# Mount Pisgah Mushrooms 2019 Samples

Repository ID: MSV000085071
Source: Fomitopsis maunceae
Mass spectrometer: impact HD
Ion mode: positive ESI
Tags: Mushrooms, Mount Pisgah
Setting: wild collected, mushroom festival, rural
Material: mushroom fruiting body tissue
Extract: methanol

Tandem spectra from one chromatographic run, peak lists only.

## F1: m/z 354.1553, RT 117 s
125.044 0.02; 130.977 0.01; 196.076 0.02; 207.057 0.03;
224.085 0.19; 225.085 0.01; 234.068 0.02; 252.081 0.02;
253.101 0.02; 280.078 0.04; 283.123 0.01; 306.130 0.01;
336.143 0.05; 337.142 0.01; 354.155 1.00

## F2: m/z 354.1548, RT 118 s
96.029 0.01; 125.044 0.01; 190.978 0.01; 196.075 0.02;
197.084 0.01; 207.056 0.01; 224.084 0.17; 225.089 0.01;
234.070 0.03; 252.081 0.02; 253.104 0.01; 254.106 0.01;
280.078 0.04; 281.082 0.01; 281.133 0.01; 283.117 0.01;
336.143 0.05; 337.147 0.01; 354.155 1.00

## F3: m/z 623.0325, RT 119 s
289.931 0.05; 331.944 0.09; 351.951 0.07; 393.964 0.16;
413.971 0.14; 415.967 0.12; 455.983 0.17; 457.977 0.05;
475.990 0.16; 477.984 0.31; 540.004 0.85; 541.005 0.11;
558.015 0.27; 623.032 1.00

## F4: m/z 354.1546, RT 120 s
108.014 0.01; 125.044 0.03; 196.076 0.03; 207.056 0.02;
224.084 0.19; 225.086 0.01; 227.108 0.01; 234.072 0.02;
235.070 0.01; 252.081 0.02; 253.100 0.02; 280.077 0.05;
281.134 0.01; 283.115 0.01; 306.133 0.01; 336.144 0.05;
337.148 0.01; 354.154 1.00

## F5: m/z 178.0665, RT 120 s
77.009 0.04; 91.026 0.06; 93.030 0.03; 103.028 0.04;
104.022 0.17; 105.016 0.02; 105.043 0.07; 106.038 0.18;
115.029 0.51; 116.025 0.16; 117.032 0.64; 118.039 0.19;
119.044 0.02; 120.056 0.13; 130.041 0.15; 131.047 0.06;
132.020 1.00; 132.057 0.81; 133.025 0.07; 133.061 0.10;
134.037 0.02; 140.027 0.17; 141.032 0.02; 142.042 0.45;
143.047 0.07; 145.030 0.03; 146.036 0.03; 159.046 0.02;
160.054 0.35; 161.058 0.03

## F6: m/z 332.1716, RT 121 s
98.034 0.03; 113.033 0.02; 114.029 0.14; 114.053 0.03;
131.058 1.00; 132.061 0.03; 141.043 0.02; 142.064 0.06;
173.072 0.09; 184.080 0.06; 185.073 0.05; 202.100 0.27;
203.103 0.02; 212.086 0.12; 213.087 0.02; 218.033 0.02;
219.004 0.02; 220.046 0.02; 243.077 0.02; 275.060 0.04;
314.161 0.11; 321.068 0.20

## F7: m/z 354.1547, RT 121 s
125.043 0.04; 196.076 0.03; 207.056 0.02; 224.084 0.19;
225.087 0.01; 234.068 0.03; 235.073 0.01; 252.082 0.01;
253.102 0.01; 254.104 0.01; 280.077 0.05; 281.083 0.01;
281.133 0.01; 283.113 0.01; 306.131 0.01; 336.142 0.07;
337.144 0.01; 354.154 1.00

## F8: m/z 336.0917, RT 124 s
190.036 0.03; 218.033 0.19; 219.007 0.05; 219.040 0.05;
220.050 0.16; 243.079 0.02; 265.011 0.02; 275.060 0.13;
321.067 1.00; 322.070 0.12; 323.065 0.07; 336.093 0.12

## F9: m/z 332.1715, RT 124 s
98.033 0.04; 114.029 0.14; 124.052 0.02; 131.058 1.00;
132.062 0.07; 141.044 0.03; 142.064 0.05; 155.060 0.07;
158.071 0.04; 160.075 0.02; 173.072 0.15; 184.079 0.08;
185.073 0.03; 202.100 0.24; 203.104 0.03; 212.087 0.12;
218.034 0.08; 219.006 0.04; 220.051 0.05; 243.074 0.02;
261.083 0.03; 275.060 0.07; 314.162 0.14; 315.162 0.02;
321.067 0.37

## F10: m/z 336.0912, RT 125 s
190.035 0.06; 218.034 0.19; 219.006 0.07; 219.039 0.03;
220.050 0.15; 221.051 0.02; 275.060 0.15; 276.063 0.02;
277.072 0.02; 321.067 1.00; 322.071 0.12; 323.066 0.05;
336.092 0.13

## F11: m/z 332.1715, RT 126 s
98.032 0.05; 114.029 0.15; 131.058 1.00; 132.061 0.06;
141.042 0.03; 142.063 0.10; 155.060 0.06; 173.072 0.17;
184.080 0.07; 185.072 0.04; 202.101 0.20; 212.084 0.14;
218.035 0.09; 219.006 0.02; 220.049 0.05; 243.075 0.03;
275.061 0.04; 314.158 0.12; 321.067 0.39

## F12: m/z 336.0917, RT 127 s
190.037 0.05; 218.034 0.19; 219.005 0.05; 219.037 0.03;
220.050 0.11; 275.059 0.11; 321.067 1.00; 322.070 0.15;
323.066 0.05; 336.091 0.13

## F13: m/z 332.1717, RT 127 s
98.032 0.04; 114.030 0.15; 114.051 0.02; 131.057 1.00;
132.061 0.06; 142.064 0.07; 155.060 0.04; 158.070 0.02;
173.072 0.12; 184.079 0.07; 185.076 0.03; 190.038 0.03;
202.101 0.27; 203.106 0.03; 212.086 0.14; 218.034 0.10;
219.005 0.03; 220.051 0.07; 275.060 0.06; 314.159 0.12;
321.068 0.45

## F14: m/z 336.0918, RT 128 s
163.995 0.03; 190.037 0.05; 218.034 0.25; 219.006 0.07;
219.036 0.02; 220.050 0.16; 275.059 0.12; 321.067 1.00;
322.070 0.15; 323.067 0.05; 336.092 0.09

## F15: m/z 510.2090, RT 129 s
91.989 0.07; 99.028 0.30; 127.027 0.12; 130.027 0.38;
131.027 0.07; 136.015 0.04; 145.038 1.00; 146.039 0.04;
149.016 0.05; 153.044 0.12; 177.013 0.44; 177.997 0.11;
179.011 0.04; 181.040 0.16; 195.023 0.16; 199.054 0.45;
200.056 0.08; 202.099 0.03; 203.063 0.04; 210.072 0.07;
211.051 0.04; 219.089 0.03; 227.111 0.08; 231.028 0.13;
239.045 0.03; 249.037 0.04; 256.080 0.14; 257.081 0.06;
260.114 0.04; 261.090 0.06; 274.090 0.18; 275.096 0.03;
278.129 0.05; 288.053 0.09; 306.062 0.12; 381.159 0.06

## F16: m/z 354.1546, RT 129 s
125.044 0.03; 196.075 0.03; 197.081 0.01; 207.055 0.02;
224.084 0.19; 225.087 0.02; 234.069 0.02; 252.082 0.02;
253.102 0.01; 280.077 0.05; 281.082 0.01; 281.135 0.01;
283.112 0.01; 306.130 0.02; 336.143 0.06; 337.145 0.01;
354.154 1.00

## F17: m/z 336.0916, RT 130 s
190.037 0.04; 218.034 0.22; 219.006 0.07; 219.040 0.03;
220.050 0.12; 275.059 0.13; 321.067 1.00; 322.070 0.13;
323.066 0.05; 336.091 0.12

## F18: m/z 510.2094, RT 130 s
84.015 0.04; 91.988 0.04; 99.028 0.22; 112.013 0.06;
127.027 0.04; 130.026 0.33; 131.026 0.06; 136.015 0.03;
145.038 1.00; 146.041 0.07; 149.015 0.02; 153.044 0.12;
177.013 0.37; 177.996 0.08; 178.018 0.03; 181.040 0.15;
182.045 0.02; 195.025 0.17; 199.054 0.30; 201.078 0.03;
211.054 0.02; 227.107 0.04; 231.028 0.08; 243.029 0.03;
249.038 0.03; 256.079 0.17; 257.068 0.03; 261.087 0.02;
274.091 0.14; 278.131 0.07; 288.051 0.09; 306.064 0.06;
307.068 0.02; 381.162 0.04

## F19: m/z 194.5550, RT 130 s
98.030 0.04; 109.074 0.04; 118.002 0.05; 123.019 0.26;
125.960 0.04; 135.023 0.07; 138.043 0.22; 143.018 0.04;
144.992 0.04; 148.993 0.04; 152.086 0.04; 160.091 0.04;
178.065 0.06; 179.075 1.00; 191.033 0.04

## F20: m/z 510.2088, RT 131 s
84.015 0.02; 91.988 0.03; 99.029 0.17; 127.026 0.08;
130.026 0.34; 131.025 0.04; 135.031 0.03; 136.014 0.02;
145.038 1.00; 146.041 0.08; 147.043 0.02; 149.016 0.02;
153.044 0.09; 159.985 0.02; 177.013 0.42; 177.998 0.10;
179.006 0.03; 181.040 0.11; 185.020 0.02; 195.025 0.11;
199.054 0.34; 200.056 0.02; 210.069 0.03; 211.053 0.04;
217.071 0.03; 227.109 0.07; 231.025 0.03; 243.030 0.03;
249.038 0.03; 256.078 0.15; 274.090 0.15; 278.130 0.10;
288.051 0.05; 306.065 0.09; 381.160 0.06; 510.214 0.03

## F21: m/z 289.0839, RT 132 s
86.068 0.05; 114.981 0.05; 124.966 0.12; 126.981 0.08;
128.999 0.06; 137.002 0.05; 140.999 0.10; 142.979 0.05;
143.015 0.09; 144.994 0.07; 147.011 0.08; 155.017 0.12;
159.013 0.06; 161.027 0.08; 167.017 0.11; 171.014 0.04;
173.027 0.10; 177.030 0.04; 181.033 0.08; 185.030 0.15;
199.046 0.19; 203.042 0.13; 211.047 0.05; 213.062 0.06;
217.058 0.15; 225.064 0.39; 226.067 0.06; 229.056 0.15;
231.074 0.04; 243.076 1.00; 244.077 0.08; 247.070 0.07;
261.087 0.99; 262.092 0.09; 279.101 0.16; 289.084 0.11

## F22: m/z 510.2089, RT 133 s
84.015 0.02; 99.028 0.22; 127.026 0.09; 130.026 0.36;
131.024 0.04; 145.038 1.00; 146.040 0.05; 149.016 0.02;
153.044 0.10; 177.013 0.40; 177.997 0.13; 179.010 0.02;
181.041 0.11; 195.024 0.12; 199.053 0.37; 200.056 0.03;
211.052 0.05; 217.072 0.03; 227.108 0.05; 231.030 0.03;
239.050 0.03; 249.037 0.03; 256.078 0.14; 257.072 0.02;
274.090 0.19; 278.129 0.06; 288.052 0.06; 306.066 0.07;
381.159 0.05; 510.207 0.02

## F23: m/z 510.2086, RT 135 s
91.989 0.02; 99.028 0.14; 100.032 0.02; 127.025 0.08;
130.026 0.28; 131.022 0.03; 145.038 1.00; 146.039 0.03;
149.016 0.03; 153.044 0.07; 157.046 0.03; 159.984 0.03;
169.102 0.03; 177.014 0.36; 177.997 0.16; 179.006 0.03;
181.041 0.10; 195.025 0.11; 199.053 0.27; 200.058 0.04;
201.075 0.03; 211.049 0.02; 217.066 0.03; 227.108 0.12;
231.027 0.03; 249.038 0.02; 256.077 0.09; 257.080 0.03;
270.103 0.02; 274.091 0.15; 278.131 0.06; 288.053 0.03;
306.063 0.06; 381.159 0.04; 507.148 0.04

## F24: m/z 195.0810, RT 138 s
103.026 0.03; 123.019 0.50; 124.022 0.06; 132.055 0.04;
135.021 0.10; 136.029 0.13; 136.050 0.04; 137.007 0.03;
137.033 0.05; 145.064 0.05; 146.037 0.04; 146.072 0.03;
148.028 0.04; 148.051 0.03; 150.070 0.03; 151.018 0.03;
152.047 0.04; 160.091 0.06; 164.051 0.03; 176.050 0.04;
178.066 0.08; 179.074 1.00; 180.078 0.09

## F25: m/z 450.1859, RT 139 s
84.016 0.05; 99.028 0.42; 100.027 0.04; 107.033 0.04;
109.075 0.11; 117.042 0.04; 127.027 0.18; 128.049 0.04;
130.027 0.15; 145.038 1.00; 146.042 0.18; 148.037 0.04;
153.042 0.25; 153.106 0.09; 177.012 0.04; 181.042 0.11;
199.054 0.37; 200.094 0.04; 208.043 0.04; 211.112 0.08;
218.104 0.08; 227.087 0.04; 227.111 0.13; 228.112 0.05;
243.035 0.04; 256.079 0.12; 257.061 0.06; 257.085 0.04;
259.046 0.05; 261.089 0.04; 263.080 0.07; 263.117 0.05;
264.041 0.04; 265.079 0.04; 274.092 0.09; 281.066 0.06

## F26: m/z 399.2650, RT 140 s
209.097 0.10; 211.113 1.00; 212.117 0.11

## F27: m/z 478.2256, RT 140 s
86.068 0.84; 107.059 0.07; 115.025 0.13; 136.052 0.17;
141.043 0.31; 153.104 0.07; 157.113 0.26; 158.071 0.19;
186.068 0.92; 191.061 0.49; 192.064 0.09; 205.080 0.14;
211.112 0.13; 219.060 0.74; 220.061 0.10; 225.041 0.12;
227.111 0.26; 232.081 0.08; 233.076 0.11; 243.074 0.43;
245.092 0.08; 249.147 0.09; 253.037 0.15; 254.135 0.07;
261.087 0.66; 262.101 0.11; 271.048 0.22; 271.163 0.33;
273.090 0.08; 287.109 0.08; 289.084 1.00; 290.100 0.80;
291.103 0.18; 291.142 0.09; 299.158 0.09; 399.120 0.15

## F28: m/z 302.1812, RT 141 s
81.040 0.25; 93.041 0.12; 107.059 0.19; 126.982 0.22;
132.038 0.04; 135.093 0.10; 144.995 0.21; 149.052 0.07;
153.107 0.04; 156.059 0.07; 158.056 0.08; 159.011 0.04;
162.059 0.25; 163.006 0.05; 171.014 0.04; 171.065 0.27;
172.080 0.09; 180.075 0.04; 181.086 0.57; 189.085 0.05;
190.092 1.00; 191.055 0.09; 198.093 0.05; 199.098 0.69;
208.104 0.16; 209.068 0.59; 210.072 0.07; 226.044 0.10;
227.079 0.83; 228.082 0.07; 245.091 0.64; 246.093 0.06;
254.042 0.04; 263.113 0.06; 281.130 0.08; 299.143 0.07

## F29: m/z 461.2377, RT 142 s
84.932 0.02; 126.983 0.06; 144.995 0.04; 153.106 0.04;
163.007 0.03; 209.069 0.08; 227.079 0.14; 237.065 0.05;
245.092 0.15; 246.095 0.03; 255.076 0.26; 256.081 0.05;
263.102 0.04; 271.075 0.04; 273.088 1.00; 274.092 0.15;
275.093 0.02; 291.099 0.32; 292.104 0.04

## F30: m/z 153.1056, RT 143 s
73.034 0.06; 77.007 0.48; 79.025 1.00; 81.040 0.82;
82.044 0.06; 91.025 0.44; 93.041 0.28; 94.048 0.10;
95.020 0.12; 98.003 0.06; 104.973 0.06; 105.018 0.21;
105.043 0.36; 106.045 0.10; 107.059 0.23; 108.969 0.06;
119.034 0.05; 126.986 0.05; 128.995 0.11; 135.096 0.08;
147.011 0.11

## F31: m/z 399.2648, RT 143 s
209.098 0.12; 211.113 1.00; 212.117 0.11

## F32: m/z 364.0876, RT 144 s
137.000 0.02; 168.976 0.03; 261.019 1.00; 262.022 0.11;
263.017 0.05; 277.015 0.04; 320.096 0.13

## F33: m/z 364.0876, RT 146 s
137.000 0.03; 168.975 0.03; 205.026 0.03; 261.019 1.00;
262.022 0.13; 263.017 0.05; 277.015 0.03; 320.095 0.13

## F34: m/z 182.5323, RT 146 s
58.033 0.17; 67.011 0.27; 91.027 0.30; 95.024 0.22;
95.056 0.20; 97.941 0.48; 105.017 0.19; 105.043 0.34;
106.983 0.23; 108.969 0.20; 113.939 0.36; 122.971 0.22;
123.016 0.23; 124.993 0.21; 125.996 0.44; 134.920 0.18;
136.058 0.20; 137.001 0.84; 138.941 0.20; 138.962 0.50;
144.024 0.29; 144.046 0.51; 150.007 0.17; 152.929 0.17;
152.978 0.29; 158.040 0.21; 166.960 0.23; 168.976 1.00;
175.011 0.55; 176.018 0.59; 177.029 0.51; 180.975 0.53

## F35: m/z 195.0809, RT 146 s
77.009 0.08; 79.024 0.06; 81.040 0.08; 91.026 0.09;
98.033 0.03; 107.022 0.05; 108.028 0.03; 108.052 0.03;
110.033 0.03; 115.029 0.03; 118.038 0.06; 123.019 0.73;
124.022 0.14; 132.058 0.09; 133.067 0.03; 134.036 0.05;
135.020 0.05; 136.030 0.09; 137.034 0.05; 145.066 0.13;
146.038 0.04; 146.072 0.05; 149.023 0.03; 150.070 0.05;
151.071 0.03; 153.049 0.03; 160.053 0.04; 160.093 0.03;
161.092 0.03; 164.053 0.04; 165.001 0.04; 167.054 0.03;
174.073 0.03; 178.065 0.16; 179.074 1.00; 180.077 0.14

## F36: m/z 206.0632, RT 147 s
84.932 0.06; 89.010 0.03; 91.027 0.06; 93.041 0.05;
103.028 0.09; 105.043 0.04; 115.029 0.06; 116.025 0.19;
117.031 0.15; 118.039 0.42; 119.024 0.03; 119.043 0.03;
123.092 0.02; 130.042 0.24; 131.026 0.03; 132.058 0.07;
141.001 0.02; 143.048 0.03; 144.021 1.00; 145.027 0.07;
146.036 0.07; 158.037 0.10; 159.022 0.02; 160.059 0.02;
178.065 0.02; 193.091 0.03

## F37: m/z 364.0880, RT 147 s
137.000 0.03; 168.975 0.04; 205.026 0.03; 261.019 1.00;
262.022 0.13; 263.017 0.04; 277.015 0.03; 320.096 0.11

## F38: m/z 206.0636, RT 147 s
91.026 0.08; 92.028 0.02; 98.067 0.02; 103.028 0.02;
105.043 0.02; 106.046 0.02; 115.028 0.07; 116.025 0.13;
117.037 0.03; 118.039 0.55; 119.045 0.05; 121.076 0.03;
130.041 0.22; 131.025 0.05; 131.049 0.03; 132.057 0.06;
142.043 0.02; 143.049 0.03; 144.021 1.00; 145.022 0.06;
146.034 0.04; 150.071 0.04; 158.038 0.22; 159.048 0.03;
159.072 0.02; 160.058 0.03; 161.003 0.02; 178.065 0.03;
193.090 0.06

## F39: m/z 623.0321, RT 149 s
289.931 0.04; 331.945 0.08; 351.950 0.06; 393.963 0.15;
413.969 0.11; 415.966 0.12; 455.983 0.15; 457.979 0.04;
475.988 0.17; 477.985 0.32; 478.984 0.04; 540.004 0.84;
541.008 0.07; 558.015 0.31; 623.031 1.00

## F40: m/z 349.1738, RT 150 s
120.056 0.04; 122.046 0.05; 123.023 0.03; 131.064 0.03;
137.002 0.07; 138.033 0.04; 149.077 0.03; 158.003 0.04;
178.065 0.03; 179.073 0.02; 190.024 0.02; 191.021 0.06;
203.052 0.03; 203.996 0.05; 214.063 0.03; 218.034 0.12;
220.051 0.07; 222.005 0.10; 232.053 0.03; 233.024 0.03;
247.038 0.13; 248.037 0.03; 265.083 0.02; 273.084 0.02;
274.055 0.03; 275.107 0.03; 279.066 0.03; 288.077 0.02;
289.075 0.22; 289.112 0.04; 293.050 0.06; 305.053 0.02;
335.082 0.48; 336.087 0.06; 347.122 0.14; 349.174 1.00
